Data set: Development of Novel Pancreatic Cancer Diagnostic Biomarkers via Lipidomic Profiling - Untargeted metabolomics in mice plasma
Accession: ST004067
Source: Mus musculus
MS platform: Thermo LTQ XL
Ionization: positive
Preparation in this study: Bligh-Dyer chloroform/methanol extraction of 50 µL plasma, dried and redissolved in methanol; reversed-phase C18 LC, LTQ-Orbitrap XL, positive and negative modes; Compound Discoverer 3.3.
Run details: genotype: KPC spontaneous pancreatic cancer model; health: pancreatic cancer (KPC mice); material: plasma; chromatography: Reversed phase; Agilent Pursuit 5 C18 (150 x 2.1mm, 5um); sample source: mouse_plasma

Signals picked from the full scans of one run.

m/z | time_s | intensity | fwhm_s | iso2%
152.946 | 26 | 2.9e5 | 11 | -
115.327 | 26 | 2.9e5 | 3 | -
280.161 | 47 | 3.2e5 | 11 | -
152.946 | 55 | 3.0e5 | 13 | -
280.161 | 55 | 2.9e5 | 8 | -
195.035 | 62 | 4.1e5 | 3 | -
203.051 | 68 | 4.3e6 | 12 | -
158.963 | 70 | 2.8e6 | 11 | -
83.046 | 70 | 1.9e6 | 9 | -
216.922 | 70 | 1.4e6 | 13 | -
140.067 | 71 | 2.1e6 | 10 | -
301.140 | 72 | 3.8e6 | 15 | -
118.086 | 72 | 2.7e6 | 16 | -
226.950 | 72 | 2.6e6 | 10 | -
90.976 | 72 | 1.9e6 | 11 | -
281.171 | 72 | 1.7e6 | 17 | -
83.026 | 72 | 1.5e6 | 4 | -
217.103 | 73 | 8.5e6 | 12 | -
261.129 | 73 | 2.9e6 | 12 | -
305.156 | 73 | 9.9e5 | 11 | -
61.039 | 74 | 1.4e6 | 5 | -
104.106 | 74 | 1.2e6 | 13 | -
275.145 | 74 | 1.0e6 | 10 | -
231.119 | 74 | 9.0e5 | 7 | -
135.002 | 75 | 1.4e6 | 8 | -
157.083 | 76 | 1.6e6 | 17 | -
132.101 | 79 | 7.4e6 | 16 | -
166.085 | 79 | 2.6e6 | 10 | -
289.161 | 79 | 1.3e6 | 9 | -
333.187 | 79 | 1.3e6 | 4 | -
245.135 | 79 | 1.2e6 | 5 | -
347.202 | 80 | 1.1e6 | 3 | -
273.066 | 80 | 9.9e5 | 3 | -
303.176 | 80 | 8.7e5 | 2 | -
414.213 | 80 | 7.1e5 | 4 | -
121.071 | 81 | 9.6e5 | 6 | -
251.084 | 82 | 9.1e5 | 4 | -
61.039 | 83 | 1.2e6 | 8 | -
275.081 | 86 | 9.5e5 | 5 | -
253.099 | 88 | 2.0e6 | 7 | -
